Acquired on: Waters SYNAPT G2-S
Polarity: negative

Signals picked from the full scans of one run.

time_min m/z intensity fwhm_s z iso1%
9.69 304.829 2.4e2 28 - -
9.77 341.143 2.0e3 20 - -
9.77 358.846 8.2e2 80 - -
9.77 578.779 7.1e2 80 - -
9.77 782.742 5.9e2 48 - -
9.77 730.722 5.0e2 65 - -
9.77 100.926 4.8e2 53 - -
9.77 678.797 4.7e2 45 - -
9.77 830.744 3.8e2 85 - -
9.77 788.685 3.1e2 45 - -
9.77 682.810 3.1e2 28 - -
9.77 376.902 3.0e2 45 - -
9.77 384.771 2.5e2 37 - -
9.77 444.891 2.3e2 93 - -
9.77 147.067 2.2e2 48 - -
9.83 238.836 2.4e3 61 - -
9.83 433.188 6.4e2 40 1 33
9.83 834.757 6.1e2 13 - -
9.83 142.929 5.2e2 101 - -
9.83 766.767 5.0e2 53 - -
9.83 264.857 4.7e2 72 - -
9.83 614.820 4.3e2 13 - -
9.83 594.757 3.8e2 68 - -
9.83 678.717 3.1e2 25 - -
9.83 343.873 3.1e2 61 - -
9.83 820.721 2.9e2 28 - -
9.83 538.883 2.7e2 85 - -
9.83 250.967 2.1e2 40 - -
9.83 476.837 1.8e2 45 - -
9.91 431.192 1.6e3 45 - -
9.91 306.824 1.3e3 65 1 27
9.91 374.813 6.7e2 61 1 29
9.91 510.793 6.3e2 72 - -
9.91 198.864 3.9e2 85 - -
9.91 284.841 3.7e2 53 - -
9.91 183.015 3.6e2 52 - -
9.91 249.966 3.5e2 57 - -
9.91 236.841 3.2e2 44 - -
9.91 830.666 2.4e2 33 - -
9.91 484.795 2.3e2 88 - -
9.91 840.763 2.0e2 28 - -
9.97 222.841 1.1e3 68 - -
9.97 442.806 7.5e2 37 - -
9.97 832.741 5.1e2 33 - -
9.97 552.847 4.8e2 32 - -
9.97 317.951 3.8e2 68 - -
9.97 233.973 3.6e2 61 - -
9.97 390.784 3.3e2 98 - -
9.97 348.817 2.3e2 52 - -
9.97 606.870 2.1e2 45 - -
9.97 101.925 1.6e2 28 - -
10.05 200.859 2.8e3 92 - -
10.05 348.886 9.8e2 65 - -
10.05 500.845 6.7e2 20 - -
10.05 458.778 3.8e2 52 - -
10.05 264.966 3.7e2 65 - -
10.05 223.841 3.2e2 77 - -
10.05 748.707 1.8e2 33 - -
10.05 537.889 1.8e2 48 - -
10.11 323.220 7.0e2 16 - -
10.11 322.797 3.3e2 61 - -
10.11 184.864 2.9e2 96 - -
10.11 383.188 2.2e2 37 - -
10.11 826.806 2.1e2 61 - -
10.16 212.911 9.8e2 136 - -
10.16 804.737 3.8e2 32 - -
10.16 778.732 3.6e2 100 - -
10.16 552.779 2.1e2 43 - -
10.24 201.859 5.8e2 96 - -
10.24 814.687 5.1e2 65 - -
10.24 236.960 4.6e2 72 - -
10.24 328.810 4.5e2 65 - -
10.24 313.836 3.8e2 76 - -
10.24 780.731 3.2e2 36 - -
10.24 746.699 3.2e2 45 - -
10.24 101.941 3.1e2 36 - -
10.24 405.065 3.1e2 16 - -
10.24 605.874 2.8e2 50 - -
10.24 654.797 2.6e2 33 - -
10.24 149.995 2.0e2 73 - -
10.24 185.007 1.6e2 36 - -
10.30 101.934 1.0e3 149 - -
10.30 458.868 5.8e2 146 - -
10.30 369.174 4.1e2 20 - -
10.30 295.159 2.8e2 20 - -
10.30 798.805 2.7e2 53 - -
10.30 738.762 1.6e2 20 - -
10.38 333.136 1.1e3 32 1 29
10.38 500.839 9.1e2 25 - -
10.38 312.836 6.9e2 81 - -
10.38 432.848 5.1e2 64 - -
10.38 846.712 3.9e2 23 - -
10.38 433.060 3.5e2 25 - -
10.38 374.821 2.7e2 73 - -
10.38 380.825 2.2e2 51 - -
10.38 834.752 2.0e2 32 - -
10.38 266.880 1.9e2 49 - -
10.38 600.762 1.5e2 25 - -
10.38 418.800 1.3e2 36 - -
10.44 453.926 3.5e2 28 - -
